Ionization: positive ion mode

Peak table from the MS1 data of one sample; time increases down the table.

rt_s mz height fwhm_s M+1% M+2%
394 115.965 2.2e1 11 - -
397 143.957 1.7e1 8 - -
398 315.228 2.8e1 4 - -
399 158.000 1.4e1 5 - -
399 149.950 1.2e1 6 - -
399 114.966 1.4e1 3 - -
400 186.953 5.2e1 6 - -
400 549.296 3.4e1 2 - -
400 169.978 1.9e1 5 - -
401 145.929 1.8e1 5 - -
402 128.951 6.6e1 36 - -
402 171.992 1.8e1 7 - -
406 186.957 4.8e1 6 - -
407 143.955 1.9e1 4 - -
407 115.967 2.3e1 5 - -
407 241.881 1.2e1 4 - -
409 258.876 1.4e1 3 - -
409 145.929 1.8e1 4 - -
410 139.990 1.7e1 3 - -
410 100.508 1.7e1 5 - -
413 158.003 1.8e1 7 - -
413 159.962 1.5e1 3 - -
414 169.978 1.7e1 5 - -
414 130.965 6.8e1 29 - -
415 117.940 1.4e1 5 - -
416 141.956 5.1e1 20 - -
417 110.017 2.3e1 27 - -
417 111.979 2.3e1 4 - -
418 171.994 1.7e1 3 - -
418 113.963 6.7e1 74 - -
418 112.014 3.7e1 36 - -
419 557.155 1.4e1 7 - -
420 186.955 5.5e1 10 - -
420 114.966 1.3e1 2 - -
421 111.518 1.2e1 10 - -
422 143.959 1.5e1 10 - -
422 128.950 6.7e1 42 - -
423 115.964 2.7e1 17 - -
423 110.017 2.6e1 15 - -
423 145.925 1.6e1 6 - -
423 156.968 1.2e1 4 - -
424 112.957 1.9e1 13 - -
424 159.965 2.0e1 10 - -
426 171.999 1.7e1 3 - -
426 549.135 1.5e1 5 - -
428 712.200 1.3e1 4 - -
428 383.146 7.1e1 4 - -
428 159.111 1.8e1 5 - -
429 712.373 4.0e1 3 - -
429 257.189 3.3e1 4 - -
429 267.064 2.8e1 5 - -
429 235.169 2.5e1 5 - -
429 374.285 2.2e1 3 - -
429 713.377 5.6e1 6 - -
429 133.099 2.1e1 6 - -
429 424.143 1.7e1 3 - -
430 135.113 1.6e1 6 - -
430 163.036 1.6e1 6 - -
430 346.253 2.4e1 7 - -
431 149.131 4.3e1 5 - -
431 154.984 1.6e1 6 - -
432 294.217 6.5e1 4 - -
432 149.128 5.4e1 6 - -
432 365.137 5.1e1 5 - -
432 307.082 3.6e1 6 - -
432 177.124 3.2e1 3 - -
432 715.344 2.6e1 4 - -
432 196.137 2.4e1 7 - -
432 680.421 1.8e1 5 - -
432 385.147 6.0e1 7 - -
433 557.154 2.5e1 6 - -
434 156.963 1.2e1 2 - -
434 111.980 3.1e1 6 - -
435 128.953 5.8e1 7 - -
435 112.014 3.8e1 37 - -
435 115.962 2.5e1 11 - -
435 169.977 2.4e1 11 - -
436 111.983 2.5e1 7 - -
436 115.965 2.1e1 21 - -
437 528.146 2.6e1 4 - -
437 158.004 1.4e1 5 - -
439 186.955 5.3e1 16 - -
440 141.959 5.2e1 27 - -
440 111.519 1.4e1 15 - -
441 112.959 1.9e1 14 - -
441 158.002 1.5e1 4 - -
444 156.968 1.5e1 9 - -
444 100.507 2.2e1 17 - -
446 169.977 2.0e1 4 - -
448 130.964 5.9e1 7 - -
450 186.957 5.2e1 8 - -
451 128.950 6.2e1 14 - -
451 112.016 2.9e1 4 - -
452 323.083 2.8e1 4 - -
452 114.969 1.4e1 17 - -
452 143.957 1.3e1 7 - -
452 141.956 3.3e1 6 - -
453 159.960 1.7e1 12 - -
453 154.977 1.6e1 4 - -
453 683.461 3.7e1 7 - -
453 147.116 3.3e1 7 - -
453 133.098 1.6e1 2 - -
454 387.164 5.9e1 7 - -
454 165.124 3.7e1 8 - -
454 177.126 3.5e1 3 - -
454 426.175 1.9e1 3 - -
454 100.504 1.8e1 5 - -
454 253.076 1.4e1 4 - -
454 1100.560 1.2e1 3 - -
454 313.246 1.1e1 2 - -
454 362.284 5.4e1 3 - -
454 165.129 3.8e1 5 - -
454 613.294 2.0e1 6 - -
454 241.878 1.6e1 5 - -
455 149.129 6.7e1 7 - -
455 308.088 2.5e1 5 - -
455 238.058 1.7e1 4 - -
455 521.286 1.4e1 6 - -
455 125.093 1.1e1 6 - -
455 186.953 4.3e1 3 - -
455 213.150 3.4e1 4 - -
455 684.465 1.7e1 7 - -
456 171.993 2.1e1 2 - -
456 196.140 2.0e1 3 - -
456 154.986 1.4e1 10 - -
457 362.290 4.3e1 5 - -
457 278.220 3.8e1 6 - -
457 169.979 1.4e1 4 - -
457 112.956 1.3e1 3 - -
457 384.164 1.3e1 3 - -
458 712.399 1.8e1 7 44 -
458 376.308 1.4e1 4 - -
458 737.387 1.1e1 6 - -
458 111.519 1.1e1 7 - -
458 149.133 5.7e1 5 - -
458 348.273 2.6e1 6 - -
458 386.163 2.3e1 9 - -
458 309.157 1.6e1 5 - -
458 720.394 1.6e1 5 - -
459 213.147 3.4e1 7 - -
459 481.314 3.1e1 9 - -
459 257.222 1.4e1 7 - -
459 133.098 3.8e1 3 - -
460 135.115 3.4e1 8 - -
460 480.223 3.0e1 6 - -
460 143.954 1.1e1 4 - -
460 121.098 1.8e1 4 - -
460 275.075 1.3e1 5 - -
461 280.097 2.6e1 4 - -
461 115.965 1.2e1 5 - -
461 123.075 1.1e1 5 - -
462 141.958 4.1e1 6 - -
462 119.084 3.1e1 8 - -
462 180.146 5.4e1 9 - -
462 137.131 3.2e1 6 - -
462 112.958 1.9e1 10 - -
463 111.516 1.2e1 6 - -
463 268.078 3.8e1 4 - -
463 100.508 1.6e1 12 - -
464 121.101 1.7e1 5 - -
464 486.229 1.4e1 5 - -
464 237.143 6.6e1 3 - -
465 137.134 3.0e1 2 - -
465 133.097 2.2e1 5 - -
466 258.889 1.2e1 3 - -
467 111.980 2.9e1 9 - -
468 141.954 4.3e1 5 - -
468 141.961 4.1e1 8 - -
469 114.971 1.4e1 7 - -
470 115.964 3.2e1 6 - -
470 110.018 2.5e1 8 - -
474 141.958 4.9e1 5 - -
474 531.289 3.1e1 9 - -
474 639.224 3.0e1 6 - -
475 100.506 2.2e1 11 - -
475 301.252 3.5e1 4 - -
476 550.304 4.5e1 5 - -
476 117.958 1.4e1 3 - -
476 157.999 1.4e1 7 - -
476 140.998 1.3e1 3 - -
477 607.305 5.5e1 11 - -
477 113.012 1.2e1 4 - -
477 568.318 3.2e1 4 - -
477 114.970 1.7e1 3 - -
478 602.351 2.5e1 5 - -
478 139.987 1.8e1 8 - -
478 157.086 1.2e1 5 - -
478 303.882 1.1e1 5 - -
479 682.270 1.2e1 10 - -
480 567.312 7.1e1 11 - -
480 679.268 1.3e1 5 - -
481 638.230 6.7e1 8 65 -
481 550.296 5.1e1 6 - -
481 100.507 2.5e1 15 - -
481 283.243 2.5e1 2 - -
483 186.957 5.8e1 2 - -
483 117.964 1.4e1 4 - -
483 112.514 1.2e1 4 - -
484 241.885 2.2e1 6 - -
485 143.958 1.8e1 4 - -
486 258.886 1.3e1 4 - -
487 303.881 1.3e1 4 - -
487 113.961 6.0e1 5 - -
487 111.981 2.9e1 11 - -
488 301.255 1.7e1 5 - -
488 549.304 1.6e1 3 - -
488 149.023 1.3e1 5 - -
488 117.932 1.2e1 3 - -
488 130.968 6.5e1 6 - -
488 169.978 2.6e1 19 - -
489 186.956 6.3e1 9 - -
489 141.957 4.7e1 13 - -
489 171.992 1.3e1 6 - -
491 156.969 1.5e1 10 - -
492 128.951 7.1e1 32 - -
492 159.964 1.5e1 4 - -
494 145.927 1.9e1 7 - -
494 141.957 4.3e1 3 - -
495 154.982 1.6e1 7 - -
496 143.959 2.3e1 6 - -
497 110.017 2.7e1 40 - -
499 186.956 6.7e1 10 - -
499 228.194 2.6e1 6 - -
499 112.954 1.9e1 2 - -
500 115.961 1.9e1 4 - -
501 145.935 2.3e1 5 - -
501 139.985 1.9e1 4 - -
502 140.989 1.3e1 7 - -
503 171.991 1.8e1 3 - -
505 303.881 1.5e1 7 - -
506 143.957 2.1e1 10 - -
506 112.517 1.2e1 17 - -
509 265.099 1.8e1 4 - -
509 111.982 2.7e1 11 - -
511 141.958 5.0e1 16 - -
511 169.973 2.3e1 6 - -
512 111.979 2.0e1 3 - -
515 128.953 6.4e1 7 - -
515 115.965 2.6e1 11 - -
515 265.107 2.4e1 6 - -
517 303.883 1.5e1 7 - -
517 171.991 1.9e1 11 - -
517 111.520 1.6e1 6 - -
519 111.981 2.7e1 3 - -
519 156.967 1.6e1 3 - -
520 139.986 2.1e1 8 - -
521 182.971 1.8e1 5 - -
521 114.965 1.6e1 8 - -
522 114.974 1.4e1 6 - -
523 143.958 2.0e1 23 - -
523 112.959 2.0e1 8 - -
526 145.933 2.3e1 7 - -
526 258.882 1.2e1 2 - -
528 186.958 6.8e1 14 - -
528 111.982 3.0e1 11 - -
528 186.954 5.6e1 8 - -
531 156.972 1.4e1 5 - -
532 172.973 1.2e1 4 - -
532 141.958 4.5e1 5 - -
532 139.985 1.8e1 3 - -
533 241.883 2.4e1 20 - -
533 114.967 1.7e1 3 - -
533 157.079 1.2e1 7 - -
533 158.002 1.1e1 5 - -
534 112.960 2.4e1 6 - -
535 115.964 2.5e1 16 - -
537 171.991 1.7e1 13 - -
538 113.963 7.1e1 90 - -
539 184.982 2.0e1 3 - -
539 140.990 1.2e1 5 - -
540 112.512 1.4e1 8 - -
540 126.958 1.2e1 2 - -
541 141.959 4.5e1 3 - -
541 159.967 1.8e1 4 - -
541 100.507 2.9e1 37 - -
542 186.956 6.1e1 8 - -
542 139.982 2.5e1 4 - -
543 790.369 2.7e1 5 - -
543 154.988 1.8e1 6 - -
544 105.069 6.9e1 11 - -
544 389.186 3.4e1 4 - -
544 158.003 1.4e1 5 - -
544 404.199 5.7e1 3 - -
544 366.044 1.1e1 3 - -
545 110.016 3.2e1 42 - -
545 169.974 1.6e1 5 - -
545 117.962 1.3e1 3 - -
546 141.958 3.8e1 2 - -
546 486.105 3.2e1 4 - -
546 369.166 1.7e1 3 - -
546 143.964 1.5e1 4 - -
546 474.256 1.4e1 5 - -
546 466.214 5.2e1 6 - -
546 795.326 3.2e1 8 - -
547 486.093 3.4e1 11 - -
547 281.101 2.1e1 6 - -
547 258.885 1.3e1 3 - -
548 159.962 1.3e1 9 - -
548 404.206 4.7e1 4 - -
548 100.507 3.0e1 13 - -
548 241.886 2.7e1 5 - -
548 487.098 2.2e1 4 - -
548 467.230 2.0e1 5 - -
548 243.885 1.6e1 6 - -
549 121.065 4.9e1 11 - -
549 433.242 3.6e1 6 - -
549 111.978 1.8e1 5 - -
549 169.977 2.1e1 6 - -
550 130.005 1.1e1 7 - -
551 410.161 6.4e1 11 - -
551 796.340 1.5e1 4 - -
552 369.174 2.0e1 5 - -
552 790.367 1.5e1 5 - -
552 112.519 1.4e1 7 - -
552 466.221 4.8e1 4 - -
552 267.121 3.8e1 11 - -
552 140.996 1.3e1 4 - -
553 111.983 3.1e1 13 - -
554 112.958 2.1e1 9 - -
554 111.517 1.6e1 4 - -
554 154.980 2.0e1 5 - -
555 186.959 6.7e1 6 - -
555 241.880 3.1e1 6 - -
556 114.970 1.4e1 5 - -
557 110.014 2.7e1 5 - -
557 184.982 2.2e1 12 - -
558 169.975 1.7e1 7 - -
558 140.991 1.4e1 11 - -
559 143.961 2.4e1 8 - -
560 171.996 1.2e1 5 - -
561 143.956 1.9e1 5 - -
561 126.967 1.4e1 4 - -
562 117.950 1.5e1 3 - -
562 110.018 3.3e1 8 - -
563 241.879 2.4e1 4 - -
564 100.506 3.1e1 7 - -
565 110.016 3.3e1 5 - -
565 111.519 1.9e1 18 - -
566 141.959 6.1e1 25 - -
566 115.964 2.7e1 31 - -
566 159.969 1.5e1 8 - -
568 186.956 6.8e1 15 - -
568 100.507 3.7e1 11 - -
568 171.988 1.3e1 6 - -
568 169.979 2.2e1 5 - -
570 139.987 2.8e1 22 - -
570 171.993 1.1e1 5 - -
571 112.015 6.3e1 87 - -
571 158.000 1.6e1 5 - -
571 258.884 1.5e1 4 - -
571 110.018 3.3e1 6 - -
571 154.989 1.5e1 4 - -
572 184.983 2.3e1 5 - -
572 143.961 2.2e1 6 - -
573 114.969 1.2e1 5 - -
576 111.523 1.7e1 4 - -
576 186.957 6.8e1 27 - -
576 169.978 1.8e1 6 - -
577 258.886 2.1e1 14 - -
577 113.015 1.2e1 4 - -
578 165.986 1.1e1 4 - -
579 241.885 2.7e1 8 - -
580 139.989 3.9e1 10 - -
580 111.516 1.7e1 6 - -
580 141.963 5.5e1 5 - -
580 100.508 3.5e1 23 - -
580 112.958 2.0e1 6 - -
581 128.951 6.4e1 32 - -
581 115.966 2.4e1 10 - -
581 159.964 2.2e1 5 - -
581 169.974 2.1e1 5 - -
581 157.083 1.5e1 4 - -
582 110.017 3.6e1 12 - -
583 140.958 1.4e1 5 - -
583 243.887 1.1e1 5 - -
584 241.879 3.0e1 6 - -
585 141.958 5.2e1 7 - -
587 184.984 2.8e1 5 - -
587 303.885 1.2e1 3 - -
587 100.010 1.1e1 5 - -
587 139.985 3.3e1 3 - -
589 169.977 1.9e1 8 - -
589 112.957 1.9e1 9 - -
590 1179.110 1.1e1 3 - -
591 115.963 2.8e1 11 - -
591 157.082 1.4e1 4 - -
592 953.111 1.2e1 6 - -
593 111.981 2.7e1 8 - -
593 943.704 1.4e1 6 - -
595 186.960 6.1e1 9 - -
595 128.953 5.7e1 5 - -
595 141.957 5.4e1 6 - -
595 145.930 1.9e1 10 - -
595 117.957 1.4e1 8 - -
596 111.519 2.3e1 13 - -
596 112.515 1.5e1 11 - -
596 165.988 1.2e1 5 - -
596 953.495 1.2e1 7 - -
597 241.887 2.9e1 3 - -
599 139.989 3.7e1 6 - -
